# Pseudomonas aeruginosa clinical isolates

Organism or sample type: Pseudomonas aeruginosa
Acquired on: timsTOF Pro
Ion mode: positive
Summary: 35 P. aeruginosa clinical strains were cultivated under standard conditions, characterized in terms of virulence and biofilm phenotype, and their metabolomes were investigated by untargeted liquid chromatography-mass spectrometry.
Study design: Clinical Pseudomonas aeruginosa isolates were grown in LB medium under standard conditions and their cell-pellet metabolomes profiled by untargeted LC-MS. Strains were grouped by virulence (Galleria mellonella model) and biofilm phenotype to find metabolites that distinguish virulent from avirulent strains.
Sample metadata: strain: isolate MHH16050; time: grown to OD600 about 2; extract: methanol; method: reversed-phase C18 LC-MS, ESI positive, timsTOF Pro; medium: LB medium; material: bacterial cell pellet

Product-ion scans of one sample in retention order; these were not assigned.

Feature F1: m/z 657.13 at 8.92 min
70.73 | 100 / 72.73 | 22 / 86.62 | 20 / 130.22 | 12 / 147.13 | 9
169.07 | 14 / 196.95 | 14 / 212.94 | 10 / 229.87 | 15 / 243.87 | 64

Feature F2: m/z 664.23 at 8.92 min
70.73 | 100 / 72.73 | 11 / 86.62 | 17 / 120.32 | 14 / 169.03 | 8
210.93 | 9 / 243.87 | 8 / 344.22 | 14 / 358.33 | 9 / 664.23 | 15

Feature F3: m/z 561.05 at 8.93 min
70.73 | 76 / 72.73 | 13 / 126.25 | 5 / 171.07 | 10 / 194.94 | 7
198.96 | 14 / 262.89 | 46 / 263.89 | 6 / 360.34 | 100 / 361.35 | 19

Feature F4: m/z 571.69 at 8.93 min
70.73 | 58 / 72.73 | 51 / 86.62 | 47 / 127.28 | 34 / 141.20 | 30
155.09 | 57 / 185.98 | 100 / 200.93 | 26 / 213.89 | 34 / 283.91 | 22

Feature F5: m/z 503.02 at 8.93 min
70.73 | 100 / 72.73 | 14 / 86.62 | 33 / 116.34 | 13 / 127.28 | 10
136.20 | 47 / 155.09 | 19 / 169.07 | 15 / 214.91 | 40 / 271.92 | 9

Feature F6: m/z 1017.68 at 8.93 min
70.73 | 56 / 136.20 | 100 / 169.07 | 30 / 180.98 | 28 / 196.95 | 18
214.91 | 17 / 584.53 | 32 / 737.12 | 29 / 795.82 | 18 / 1017.68 | 23

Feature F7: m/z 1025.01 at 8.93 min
70.73 | 99 / 101.46 | 33 / 115.37 | 36 / 196.95 | 28 / 197.94 | 32
225.87 | 52 / 685.81 | 44 / 787.64 | 100 / 788.68 | 46 / 1025.01 | 50

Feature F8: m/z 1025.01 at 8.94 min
70.73 | 77 / 101.46 | 23 / 115.37 | 22 / 196.95 | 27 / 197.94 | 16
225.87 | 56 / 685.81 | 41 / 787.64 | 100 / 788.68 | 45 / 1025.01 | 39

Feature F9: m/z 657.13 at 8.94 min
70.73 | 100 / 72.73 | 21 / 86.62 | 15 / 130.22 | 12 / 147.13 | 10
169.07 | 17 / 196.95 | 14 / 229.86 | 21 / 243.87 | 76 / 244.87 | 10

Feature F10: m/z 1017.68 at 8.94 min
70.73 | 67 / 72.73 | 27 / 136.20 | 100 / 169.07 | 37 / 180.98 | 29
584.54 | 24 / 621.22 | 15 / 737.12 | 19 / 795.82 | 16 / 1017.68 | 20

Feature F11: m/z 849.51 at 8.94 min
70.73 | 100 / 72.73 | 13 / 86.62 | 21 / 127.28 | 41 / 155.09 | 54
283.91 | 17 / 397.66 | 16 / 598.76 | 18 / 647.84 | 43 / 849.52 | 10

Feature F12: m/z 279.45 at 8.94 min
55.84 | 9 / 70.73 | 100 / 72.73 | 36 / 73.72 | 4 / 86.62 | 5
98.48 | 4 / 103.43 | 5 / 120.32 | 23 / 171.07 | 6 / 181.99 | 4
